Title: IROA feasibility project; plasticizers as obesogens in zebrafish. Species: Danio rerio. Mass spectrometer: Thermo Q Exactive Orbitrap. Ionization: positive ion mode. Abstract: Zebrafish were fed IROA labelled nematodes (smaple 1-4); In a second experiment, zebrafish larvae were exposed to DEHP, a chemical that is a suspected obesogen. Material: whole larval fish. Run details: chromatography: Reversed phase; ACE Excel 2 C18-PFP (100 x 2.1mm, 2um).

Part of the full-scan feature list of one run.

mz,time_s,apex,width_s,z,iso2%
90.507,760,4.3e4,9,-,-
295.189,761,2.7e5,3,1,-
330.227,761,8.3e4,2,1,-
217.104,761,5.8e4,3,2,-
239.127,761,4.4e4,3,-,-
335.184,761,4.4e4,3,-,-
313.236,761,7.5e4,4,1,-
335.218,762,1.2e5,4,1,-
288.289,762,1.0e5,3,1,-
200.201,762,9.2e4,5,1,-
89.507,762,6.7e4,6,-,-
302.135,762,2.7e5,3,1,-
120.081,762,1.3e5,3,1,-
219.195,763,1.1e5,3,1,-
134.071,763,6.4e4,98,-,-
111.055,763,5.3e4,89,-,-
79.018,763,1.4e5,2,-,-
299.256,763,7.9e4,2,1,-
236.222,763,7.3e4,3,1,-
94.065,764,4.5e4,173,-,-
244.226,765,6.0e4,3,-,-
79.018,765,1.3e5,4,-,-
200.237,765,6.3e4,3,-,-
196.591,766,7.4e4,3,2,-
186.185,766,5.4e4,3,-,-
225.148,767,7.8e4,3,-,-
339.153,767,4.4e4,3,1,-
460.269,767,7.0e4,3,1,-
432.237,767,6.3e4,3,1,-
437.193,767,2.3e5,3,1,5
415.212,767,1.2e5,3,1,-
453.167,767,5.7e4,3,1,-
339.250,767,5.4e4,3,-,-
281.247,768,1.4e5,2,1,-
299.256,768,1.3e5,3,1,-
171.138,768,1.1e5,3,1,-
334.294,768,4.9e4,2,1,-
153.127,768,6.4e4,3,-,-
219.138,768,4.4e4,2,-,-
297.081,768,1.8e5,3,1,16
223.063,768,1.7e5,3,-,-
332.119,768,1.2e5,3,1,15
197.537,768,1.0e5,3,2,-
315.092,768,5.6e4,3,1,-
219.174,768,1.2e5,3,1,-
183.174,770,4.9e4,7,-,-
79.018,771,1.3e5,6,-,-
353.144,771,4.5e4,14,1,-
89.507,772,6.8e4,5,-,-
227.200,772,1.8e5,3,1,-
249.182,773,1.2e5,3,1,-
90.507,773,4.6e4,13,-,-
200.201,773,1.2e5,3,1,-
227.164,773,1.0e5,3,1,-
249.109,773,8.5e4,3,1,-
209.154,773,4.5e4,4,-,-
227.128,773,1.1e5,3,1,-
251.164,775,2.5e5,3,1,-
288.289,775,5.8e4,3,1,-
231.158,775,6.2e4,2,-,-
253.141,775,5.1e4,2,-,-
277.237,775,1.2e5,3,1,-
294.262,775,1.2e5,3,1,-
299.219,775,1.1e5,3,1,-
89.506,776,5.9e4,1,-,-
79.018,776,1.2e5,2,-,-
528.409,776,6.3e4,8,1,-
323.219,776,7.0e4,7,1,-
526.293,776,5.7e4,2,1,-
265.179,777,9.4e4,3,1,-
258.279,778,1.4e5,3,1,-
185.153,778,8.0e4,7,1,-
89.507,778,6.4e4,6,-,-
656.491,778,4.6e4,5,1,-
339.250,778,2.9e5,3,1,-
317.268,778,2.5e5,2,1,-
219.138,778,1.7e5,3,2,-
334.294,778,1.4e5,3,1,-
263.237,778,6.8e4,3,1,-
484.382,779,1.1e5,9,1,-
233.210,779,2.6e5,3,1,-
250.238,779,8.1e4,3,1,-
79.018,780,1.4e5,4,-,-
215.163,780,5.7e4,3,-,-
200.201,780,4.4e4,3,-,-
241.107,780,7.7e4,2,1,-
233.190,781,1.0e5,3,1,-
227.199,781,7.8e4,3,1,-
440.358,781,1.7e5,6,1,-
258.242,782,4.6e4,2,-,-
104.107,782,1.1e5,3,-,-
256.263,782,4.6e4,4,-,-
568.337,783,9.7e4,3,1,-
281.171,783,7.5e4,2,1,-
223.169,783,4.9e4,31,-,-
89.506,784,6.2e4,4,-,-
401.288,784,7.7e4,5,1,-
197.190,784,7.2e4,11,-,-
379.303,784,4.7e4,5,1,-
396.332,785,2.2e5,6,1,4
